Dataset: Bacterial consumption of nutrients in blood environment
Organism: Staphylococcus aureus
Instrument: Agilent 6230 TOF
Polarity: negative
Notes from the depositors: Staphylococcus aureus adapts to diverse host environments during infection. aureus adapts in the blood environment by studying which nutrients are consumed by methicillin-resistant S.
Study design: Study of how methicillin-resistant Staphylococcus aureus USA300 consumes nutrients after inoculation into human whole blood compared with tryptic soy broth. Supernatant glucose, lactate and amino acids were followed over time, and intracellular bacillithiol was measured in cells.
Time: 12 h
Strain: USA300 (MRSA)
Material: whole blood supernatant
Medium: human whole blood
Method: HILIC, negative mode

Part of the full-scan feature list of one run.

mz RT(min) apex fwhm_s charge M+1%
232.932 2.40 1.2e4 26 - -
263.016 2.40 1.1e4 16 - -
137.965 2.40 1.1e4 114 - -
751.359 2.40 9.8e3 20 - -
546.145 2.40 9.2e3 14 - -
520.228 2.40 9.0e3 5 - -
183.010 2.40 8.9e3 7 - -
1058.906 2.40 7.7e3 47 - -
769.108 2.40 7.2e3 7 - -
533.112 2.40 7.1e3 14 - -
522.311 2.42 3.0e4 8 1 41
515.165 2.42 2.7e4 26 - -
469.146 2.42 2.4e4 25 - -
533.208 2.42 2.4e4 23 - -
757.484 2.42 2.2e4 24 - -
149.008 2.42 2.1e4 25 - -
265.145 2.42 2.1e4 23 - -
160.969 2.42 2.0e4 111 - -
441.105 2.42 1.9e4 15 - -
171.059 2.42 1.5e4 37 - -
560.263 2.42 1.4e4 7 - -
667.329 2.42 1.3e4 17 - -
563.127 2.42 1.2e4 16 - -
567.108 2.42 1.2e4 18 - -
100.003 2.42 1.1e4 19 - -
536.230 2.42 1.1e4 26 - -
236.091 2.42 9.3e3 11 - -
219.054 2.42 9.0e3 6 - -
440.187 2.42 8.2e3 15 - -
1053.878 2.42 8.2e3 101 - -
463.215 2.42 8.1e3 7 - -
539.082 2.42 7.5e3 12 - -
78.918 2.42 7.3e3 13 - -
316.016 2.42 7.2e3 10 - -
849.350 2.42 7.2e3 8 - -
337.195 2.42 6.4e3 9 - -
627.086 2.42 6.2e3 25 - -
475.229 2.44 3.3e4 10 1 29
483.173 2.44 2.6e4 27 1 35
242.049 2.44 2.5e4 15 - -
489.241 2.44 2.4e4 10 - -
643.105 2.44 2.2e4 18 1 29
509.200 2.44 2.0e4 24 1 31
457.119 2.44 1.7e4 22 - -
129.018 2.44 1.5e4 34 - -
537.074 2.44 1.4e4 31 - -
353.208 2.44 1.2e4 18 - -
274.909 2.44 1.2e4 12 - -
573.203 2.44 1.1e4 13 - -
252.913 2.44 1.1e4 9 - -
289.005 2.44 1.1e4 8 - -
157.016 2.44 1.1e4 6 - -
208.016 2.44 9.6e3 22 - -
462.295 2.44 9.5e3 6 - -
147.021 2.44 8.8e3 12 - -
323.163 2.44 8.7e3 32 - -
398.122 2.44 8.7e3 15 - -
295.128 2.44 8.6e3 21 - -
283.132 2.44 8.5e3 69 - -
518.204 2.44 7.5e3 7 - -
178.884 2.44 7.5e3 13 - -
470.159 2.44 7.3e3 18 - -
354.887 2.44 6.9e3 9 - -
1039.681 2.44 6.4e3 15 - -
122.975 2.44 6.3e3 9 - -
521.209 2.45 3.2e4 15 - -
182.031 2.45 2.9e4 17 - -
519.192 2.45 2.8e4 9 - -
239.946 2.45 2.7e4 6 - -
497.190 2.45 2.1e4 19 - -
1011.653 2.45 2.0e4 23 - -
152.992 2.45 2.0e4 25 - -
461.212 2.45 2.0e4 8 - -
166.985 2.45 1.5e4 15 - -
367.103 2.45 1.4e4 41 - -
272.925 2.45 1.4e4 13 - -
309.163 2.45 1.3e4 6 - -
256.914 2.45 1.3e4 13 - -
318.887 2.45 1.3e4 17 - -
88.987 2.45 1.3e4 13 - -
565.123 2.45 1.2e4 22 - -
393.117 2.45 1.2e4 10 - -
166.016 2.45 1.1e4 21 - -
265.033 2.45 1.1e4 32 - -
379.089 2.45 1.0e4 6 - -
646.791 2.45 1.0e4 36 - -
681.343 2.45 8.9e3 19 - -
323.035 2.45 8.9e3 6 - -
216.027 2.45 8.9e3 6 - -
553.096 2.45 8.8e3 15 - -
334.070 2.45 8.6e3 22 - -
219.958 2.45 8.4e3 7 - -
175.025 2.45 7.9e3 12 - -
447.193 2.45 7.7e3 11 - -
417.198 2.45 7.7e3 34 - -
378.910 2.45 7.6e3 6 - -
435.165 2.45 7.5e3 23 - -
682.338 2.45 7.4e3 10 - -
642.264 2.45 7.2e3 7 - -
529.119 2.45 7.1e3 5 - -
539.235 2.45 6.6e3 8 - -
187.942 2.45 6.6e3 33 - -
723.326 2.45 6.2e3 14 - -
268.985 2.47 3.4e4 24 - -
294.926 2.47 3.1e4 23 - -
366.961 2.47 2.6e4 20 - -
254.914 2.47 2.5e4 47 - -
352.891 2.47 2.4e4 22 - -
467.152 2.47 2.4e4 27 1 36
799.531 2.47 1.7e4 22 1 53
1025.667 2.47 1.7e4 25 1 81
451.184 2.47 1.6e4 18 - -
110.976 2.47 1.6e4 41 - -
517.194 2.47 1.5e4 7 - -
549.112 2.47 1.5e4 22 - -
421.141 2.47 1.4e4 17 - -
381.112 2.47 1.1e4 23 - -
238.921 2.47 1.1e4 14 - -
635.056 2.47 1.1e4 66 - -
251.057 2.47 1.0e4 15 - -
278.022 2.47 1.0e4 7 - -
997.638 2.47 9.2e3 25 1 72
391.148 2.47 8.8e3 13 - -
622.260 2.47 8.4e3 11 - -
581.127 2.47 8.3e3 6 - -
480.170 2.47 8.2e3 7 - -
735.445 2.47 8.0e3 12 - -
295.131 2.47 7.0e3 20 - -
80.917 2.47 6.6e3 14 - -
534.254 2.49 2.5e4 10 - -
212.966 2.49 2.4e4 11 - -
334.884 2.49 1.9e4 21 - -
465.167 2.49 1.5e4 19 - -
180.032 2.49 1.5e4 22 - -
436.281 2.49 1.5e4 9 - -
758.488 2.49 1.4e4 23 1 43
312.058 2.49 1.3e4 12 - -
707.308 2.49 1.2e4 19 1 50
208.953 2.49 1.1e4 43 - -
250.056 2.49 9.8e3 13 - -
582.282 2.49 9.7e3 13 - -
216.031 2.49 8.4e3 8 - -
391.872 2.49 8.3e3 54 - -
428.860 2.49 8.3e3 38 - -
509.075 2.49 7.5e3 17 - -
476.105 2.49 6.6e3 9 - -
512.824 2.50 3.0e4 16 - -
749.350 2.50 2.4e4 18 - -
264.950 2.50 1.8e4 19 - -
452.107 2.50 1.4e4 15 - -
526.832 2.50 9.9e3 28 - -
544.260 2.50 9.7e3 10 - -
458.126 2.50 9.2e3 15 - -
391.876 2.50 7.3e3 15 - -
238.979 2.50 6.8e3 16 - -
568.145 2.50 6.8e3 6 - -
342.051 2.50 6.4e3 64 - -
225.058 2.52 2.9e4 11 - -
735.336 2.52 2.9e4 20 1 49
479.159 2.52 2.8e4 23 - -
439.174 2.52 2.7e4 28 - -
610.799 2.52 1.7e4 15 - -
407.137 2.52 1.5e4 23 - -
753.238 2.52 1.3e4 15 - -
222.969 2.52 1.3e4 12 - -
393.107 2.52 1.2e4 5 - -
547.223 2.52 9.6e3 15 - -
612.291 2.52 9.6e3 32 - -
432.857 2.52 8.0e3 20 - -
304.990 2.54 3.2e4 25 - -
721.321 2.54 2.7e4 19 1 46
774.240 2.54 1.7e4 10 1 40
363.121 2.54 1.7e4 25 - -
500.274 2.54 1.6e4 12 - -
894.196 2.54 1.2e4 8 - -
676.262 2.54 1.1e4 10 - -
378.917 2.54 1.1e4 243 - -
223.029 2.54 8.3e3 12 - -
1013.659 2.54 7.8e3 66 2 95
914.164 2.54 7.3e3 11 - -
992.173 2.54 6.8e3 7 - -
620.260 2.54 6.3e3 6 - -
480.307 2.55 3.1e4 11 1 34
598.259 2.55 3.0e4 11 1 33
794.208 2.55 1.2e4 12 - -
599.261 2.55 1.1e4 13 - -
763.369 2.55 1.0e4 16 - -
796.222 2.55 9.9e3 10 - -
750.353 2.55 9.5e3 19 - -
733.147 2.55 8.9e3 13 - -
698.250 2.55 7.5e3 8 - -
1037.983 2.55 7.2e3 7 - -
635.170 2.57 1.4e4 17 - -
696.231 2.57 9.6e3 13 - -
600.268 2.57 9.4e3 13 - -
489.958 2.57 9.1e3 12 - -
581.119 2.57 7.9e3 10 - -
243.024 2.57 7.3e3 8 - -
543.144 2.57 6.7e3 26 - -
1112.133 2.57 6.3e3 6 - -
371.993 2.57 6.0e3 4 - -
249.964 2.59 1.6e4 106 - -
772.225 2.59 1.2e4 9 - -
508.205 2.59 1.2e4 21 - -
391.981 2.59 1.0e4 12 - -
1012.140 2.59 7.4e3 9 - -
478.290 2.60 2.6e4 12 - -
728.793 2.60 2.2e4 32 - -
1056.933 2.60 1.9e4 72 - -
198.019 2.60 1.5e4 17 - -
892.182 2.60 9.1e3 9 - -
511.940 2.62 2.5e4 18 - -
146.923 2.62 1.5e4 60 - -
674.251 2.62 8.6e3 8 - -
84.976 2.62 8.6e3 65 - -
284.042 2.62 6.2e3 15 - -
668.801 2.62 6.0e3 8 - -
254.982 2.64 1.9e4 6 - -
413.963 2.64 1.6e4 20 - -
729.874 2.64 1.2e4 19 - -
609.918 2.64 9.3e3 18 - -
238.923 2.64 6.9e3 10 - -
172.838 2.64 6.7e3 21 - -
559.192 2.64 6.4e3 6 - -
792.190 2.64 6.1e3 7 - -
574.253 2.65 3.4e4 11 1 36
1066.927 2.65 1.9e4 88 1 33
535.219 2.65 1.5e4 24 - -
451.177 2.65 1.1e4 9 - -
141.922 2.65 1.0e4 131 - -
316.002 2.65 8.2e3 14 - -
890.164 2.65 6.2e3 9 - -
476.275 2.67 2.4e4 9 - -
770.208 2.67 1.0e4 8 - -
672.233 2.67 7.8e3 8 - -
161.005 2.67 7.2e3 12 - -
371.989 2.67 6.2e3 15 - -
597.157 2.69 2.1e4 16 1 31
631.896 2.69 1.4e4 19 - -
130.951 2.69 1.3e4 11 - -
746.211 2.69 1.0e4 9 - -
592.238 2.69 8.7e3 12 - -
648.237 2.69 8.6e3 7 - -
218.966 2.69 6.8e3 20 - -
452.276 2.70 2.6e4 10 1 31
373.059 2.70 9.2e3 23 - -
866.166 2.70 7.6e3 7 - -
768.189 2.70 7.0e3 8 - -
471.026 2.70 6.2e3 20 - -
241.005 2.70 6.2e3 11 - -
494.249 2.70 6.1e3 6 - -
105.959 2.72 1.6e4 182 - -
719.207 2.72 8.8e3 12 - -
494.181 2.72 8.1e3 6 - -
524.256 2.72 8.0e3 14 - -
591.149 2.72 6.5e3 5 - -
197.029 2.74 1.7e4 19 - -
552.157 2.74 1.5e4 9 - -
839.163 2.74 1.1e4 13 - -
418.109 2.74 1.0e4 5 - -
1057.087 2.74 6.9e3 11 - -
484.161 2.74 6.0e3 22 - -
667.306 2.75 2.2e4 13 1 47
681.320 2.75 1.7e4 12 - -
198.023 2.75 1.5e4 28 - -
573.063 2.75 1.0e4 10 - -
222.966 2.75 1.0e4 18 - -
671.038 2.75 9.3e3 12 - -
523.252 2.77 2.8e4 13 - -
401.127 2.77 1.5e4 13 - -
192.949 2.77 1.2e4 8 - -
373.055 2.77 8.4e3 10 - -
223.034 2.77 7.1e3 17 - -
741.187 2.77 6.7e3 10 - -
254.986 2.79 1.8e4 19 - -
848.749 2.79 1.2e4 40 - -
352.962 2.79 1.1e4 11 - -
1038.000 2.79 8.8e3 31 - -
587.249 2.79 8.5e3 23 - -
447.203 2.79 8.4e3 9 - -
548.815 2.79 7.6e3 41 - -
362.951 2.79 6.6e3 12 - -
450.841 2.79 6.1e3 6 - -
302.011 2.80 2.8e4 16 - -
653.291 2.80 1.1e4 17 1 50
682.324 2.80 9.5e3 14 1 49
477.229 2.80 9.3e3 24 - -
437.053 2.80 8.5e3 9 - -
554.253 2.80 8.4e3 18 - -
573.232 2.80 8.0e3 7 - -
544.241 2.80 7.1e3 15 - -
254.039 2.80 6.7e3 11 - -
614.267 2.80 6.5e3 17 - -
559.201 2.80 6.0e3 6 - -
190.020 2.80 6.0e3 7 - -
530.224 2.82 1.9e4 16 1 47
516.208 2.84 2.2e4 16 - -
476.219 2.84 1.9e4 9 - -
147.023 2.84 7.3e3 9 - -
750.775 2.85 2.5e4 41 - -
240.006 2.85 1.4e4 11 - -
378.240 2.85 1.4e4 11 - -
267.032 2.85 1.2e4 7 - -
204.032 2.85 9.8e3 17 - -
317.029 2.85 8.3e3 7 - -
277.053 2.85 7.4e3 8 - -
264.948 2.87 1.2e4 19 - -
215.028 2.87 1.0e4 7 - -
204.983 2.87 1.0e4 5 - -
174.977 2.87 7.2e3 18 - -
627.081 2.87 6.6e3 25 - -
183.009 2.87 6.1e3 9 - -
483.160 2.89 1.6e4 32 - -
294.921 2.89 1.2e4 7 - -
211.994 2.89 7.8e3 8 - -
258.912 2.89 6.9e3 18 - -
543.130 2.89 6.9e3 35 - -
243.022 2.89 6.2e3 9 - -
434.863 2.90 3.0e4 32 - -
252.910 2.90 1.5e4 27 - -
568.269 2.90 1.1e4 19 - -
517.205 2.90 1.0e4 14 - -
235.992 2.90 7.8e3 57 - -
668.781 2.90 7.1e3 28 - -
284.972 2.90 6.4e3 7 - -
126.982 2.90 6.4e3 12 - -
354.070 2.92 1.1e4 13 - -
307.012 2.92 1.0e4 7 - -
474.198 2.92 8.4e3 9 - -
797.454 2.92 6.3e3 26 - -
197.923 2.92 6.3e3 15 - -
520.202 2.92 6.0e3 7 - -
582.284 2.94 8.5e3 13 - -
474.116 2.94 7.2e3 13 - -
198.927 2.94 6.9e3 24 - -
362.948 2.94 6.4e3 13 - -
225.020 2.94 6.3e3 11 - -
652.798 2.95 2.9e4 32 - -
174.947 2.95 1.0e4 22 - -
267.028 2.95 1.0e4 5 - -
265.037 2.95 8.5e3 34 - -
478.234 2.95 7.3e3 12 - -
380.255 2.95 6.3e3 9 - -
336.887 2.97 2.4e4 49 - -
554.821 2.97 2.4e4 30 - -
62.987 2.97 2.1e4 114 - -
674.780 2.97 1.7e4 26 - -
252.907 2.97 1.6e4 57 - -
507.252 2.97 1.5e4 7 - -
272.920 2.97 1.4e4 29 - -
256.916 2.97 1.2e4 32 - -
439.170 2.97 1.2e4 17 - -
197.889 2.97 7.5e3 23 - -
1057.382 2.97 7.0e3 22 - -
494.234 2.97 6.7e3 10 - -
690.777 2.97 6.4e3 21 - -
166.014 2.97 6.3e3 7 - -
256.064 2.97 6.0e3 11 - -
499.155 2.99 1.2e4 20 - -
1021.609 2.99 1.1e4 8 - -
222.962 2.99 9.1e3 11 - -
532.255 2.99 8.1e3 23 - -
870.734 2.99 7.6e3 28 - -
147.017 2.99 6.6e3 10 - -
445.225 2.99 6.3e3 10 - -
217.044 3.00 2.1e4 18 - -
111.868 3.00 8.1e3 7 - -
133.947 3.02 2.5e4 102 - -
1012.657 3.02 1.7e4 33 - -
772.757 3.02 1.3e4 26 - -
394.846 3.02 1.1e4 29 - -
126.984 3.02 8.7e3 8 - -
235.987 3.02 8.4e3 8 - -
223.950 3.02 8.3e3 15 - -
569.261 3.02 7.3e3 18 - -
455.122 3.02 7.0e3 23 - -
1039.684 3.02 6.9e3 27 - -
502.154 3.04 1.1e4 15 - -
204.981 3.04 9.4e3 26 - -
514.804 3.04 7.6e3 17 - -
201.801 3.04 7.5e3 53 - -
418.093 3.04 7.3e3 11 - -
451.184 3.04 7.0e3 6 - -
244.064 3.04 6.8e3 9 - -
794.740 3.04 6.8e3 22 - -
219.052 3.05 1.2e4 50 - -
270.928 3.05 8.3e3 10 - -
529.110 3.05 8.1e3 30 - -
431.208 3.05 8.0e3 27 - -
309.153 3.05 7.7e3 11 - -
317.035 3.05 7.2e3 8 - -
248.037 3.05 7.1e3 17 - -
183.015 3.05 7.1e3 7 - -
63.992 3.07 2.9e4 111 - -
154.965 3.07 1.8e4 100 - -
456.845 3.07 1.5e4 29 - -
266.980 3.07 1.0e4 5 - -
180.838 3.07 8.6e3 110 - -
294.911 3.07 6.5e3 7 - -
431.125 3.07 6.3e3 19 - -
